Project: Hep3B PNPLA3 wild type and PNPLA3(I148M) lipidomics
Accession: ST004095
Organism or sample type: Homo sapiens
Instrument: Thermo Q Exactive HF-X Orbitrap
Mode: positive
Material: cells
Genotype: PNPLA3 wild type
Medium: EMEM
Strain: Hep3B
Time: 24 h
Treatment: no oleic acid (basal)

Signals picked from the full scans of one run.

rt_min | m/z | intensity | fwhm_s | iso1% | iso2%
14.23 | 636.5559 | 4.0e6 | 7 | 43 | 14
14.23 | 807.6350 | 3.6e6 | 13 | 44 | 15
14.23 | 626.5136 | 3.6e6 | 6 | 38 | -
14.23 | 570.5471 | 2.3e6 | 7 | 38 | -
14.23 | 299.2579 | 2.2e6 | 7 | 16 | -
14.23 | 657.4856 | 1.6e6 | 14 | 24 | -
14.23 | 1229.0623 | 1.0e6 | 6 | - | -
14.23 | 1165.0292 | 1.0e6 | 5 | 71 | -
14.23 | 577.4802 | 9.3e5 | 5 | - | -
14.23 | 723.5101 | 7.3e5 | 31 | - | -
14.23 | 823.6397 | 7.0e5 | 11 | - | -
14.23 | 609.5339 | 5.9e5 | 7 | - | -
14.25 | 796.6209 | 5.7e6 | 13 | 40 | 13
14.25 | 1198.0897 | 3.3e6 | 6 | 90 | 28
14.25 | 852.6459 | 5.5e5 | 13 | - | -
14.26 | 820.5842 | 4.0e6 | 7 | 54 | -
14.26 | 346.3330 | 2.0e6 | 7 | 29 | -
14.26 | 1398.1476 | 1.8e6 | 5 | 70 | 40
14.26 | 844.5819 | 1.4e6 | 5 | 54 | -
14.26 | 313.2734 | 1.1e6 | 13 | - | -
14.26 | 1191.0450 | 9.2e5 | 5 | 66 | -
14.26 | 604.5781 | 7.0e5 | 5 | - | -
14.26 | 1611.2095 | 6.4e5 | 5 | - | -
14.26 | 363.2889 | 5.6e5 | 6 | - | -
14.28 | 781.6195 | 6.2e6 | 12 | 49 | -
14.28 | 862.6312 | 2.6e6 | 10 | - | -
14.28 | 778.6162 | 2.3e6 | 6 | 45 | -
14.28 | 662.5716 | 2.1e6 | 8 | 55 | -
14.28 | 603.4954 | 2.0e6 | 8 | 35 | -
14.28 | 667.5267 | 1.6e6 | 7 | 43 | -
14.28 | 938.6765 | 1.0e6 | 5 | 60 | -
14.28 | 683.4993 | 7.4e5 | 7 | 59 | -
14.29 | 756.6349 | 6.2e6 | 6 | 59 | 13
14.29 | 214.3637 | 1.4e6 | 20 | - | -
14.29 | 681.5810 | 1.1e6 | 6 | - | -
14.29 | 576.5704 | 1.0e6 | 7 | 60 | -
14.29 | 849.6184 | 7.9e5 | 17 | - | -
14.29 | 619.4691 | 6.2e5 | 8 | - | -
14.31 | 794.5664 | 2.0e6 | 9 | 49 | -
14.31 | 738.6232 | 1.7e6 | 6 | 65 | -
14.31 | 822.6363 | 1.6e6 | 18 | - | -
14.31 | 629.5095 | 1.2e6 | 7 | - | -
14.31 | 852.5855 | 1.2e6 | 8 | 63 | -
14.31 | 512.4157 | 1.2e6 | 72 | - | -
14.31 | 806.6372 | 8.2e5 | 12 | - | -
14.31 | 1263.8287 | 7.9e5 | 5 | - | -
14.31 | 742.5356 | 7.2e5 | 7 | - | -
14.32 | 788.6525 | 7.2e6 | 4 | - | -
14.32 | 762.6407 | 4.4e6 | 6 | 38 | -
14.32 | 598.5403 | 2.1e6 | 6 | 34 | -
14.32 | 579.5340 | 1.3e6 | 7 | - | -
14.32 | 863.6343 | 1.3e6 | 18 | - | -
14.32 | 1267.8213 | 7.8e5 | 5 | - | -
14.32 | 1365.0866 | 7.0e5 | 4 | - | -
14.34 | 631.5654 | 2.5e6 | 10 | 55 | -
14.34 | 762.6817 | 1.8e6 | 17 | - | -
14.34 | 814.7194 | 1.5e6 | 9 | - | -
14.34 | 800.5547 | 1.3e6 | 14 | 64 | -
14.34 | 1391.1027 | 1.2e6 | 7 | 110 | 62
14.34 | 814.7045 | 9.5e5 | 6 | - | -
14.34 | 790.6583 | 7.7e5 | 4 | - | -
14.35 | 833.6507 | 6.7e6 | 26 | 52 | 20
14.35 | 624.5554 | 1.8e6 | 8 | 53 | -
14.35 | 866.6532 | 1.7e6 | 26 | 32 | -
14.35 | 214.3596 | 1.6e6 | 21 | - | -
14.35 | 1563.1989 | 1.0e6 | 7 | - | -
14.35 | 1417.1167 | 9.8e5 | 7 | 122 | -
14.35 | 325.2732 | 7.0e5 | 8 | - | -
14.35 | 391.2838 | 5.6e5 | 9 | - | -
14.36 | 788.2121 | 9.7e5 | 5 | - | -
14.36 | 790.5358 | 6.3e5 | 4 | - | -
14.36 | 768.7918 | 5.5e5 | 7 | - | -
14.38 | 1560.1938 | 2.5e6 | 12 | 92 | 62
14.38 | 1603.2427 | 1.7e6 | 17 | 55 | -
14.38 | 1518.1442 | 1.4e6 | 9 | 79 | -
14.38 | 1510.1677 | 1.2e6 | 9 | - | -
14.38 | 758.6050 | 6.3e5 | 27 | - | -
14.39 | 791.6670 | 8.3e5 | 6 | - | -
14.39 | 830.6475 | 6.7e5 | 9 | - | -
14.39 | 1514.1150 | 6.0e5 | 8 | - | -
14.39 | 807.8736 | 5.7e5 | 12 | - | -
14.41 | 808.6660 | 2.2e6 | 8 | - | -
14.41 | 782.1783 | 2.1e6 | 20 | - | -
14.41 | 1551.2110 | 1.8e6 | 17 | 67 | -
14.41 | 783.1717 | 1.1e6 | 28 | - | -
14.41 | 752.5720 | 1.1e6 | 7 | - | -
14.41 | 740.6374 | 8.3e5 | 8 | - | -
14.41 | 659.5130 | 8.0e5 | 65 | - | -
14.41 | 768.7981 | 7.4e5 | 4 | - | -
14.41 | 1094.7538 | 6.8e5 | 11 | - | -
14.41 | 821.4718 | 6.8e5 | 12 | - | -
14.41 | 756.4809 | 6.7e5 | 13 | - | -
14.41 | 302.7909 | 6.3e5 | 23 | - | -
14.41 | 425.3112 | 6.2e5 | 8 | - | -
14.42 | 1492.1311 | 5.8e6 | 6 | 87 | 34
14.42 | 1508.1601 | 2.0e6 | 11 | 114 | -
14.42 | 788.4800 | 1.0e6 | 22 | - | -
14.42 | 1556.1606 | 1.0e6 | 11 | 104 | -
14.42 | 773.6245 | 6.9e5 | 5 | - | -
14.44 | 1534.1779 | 7.5e6 | 10 | 106 | 51
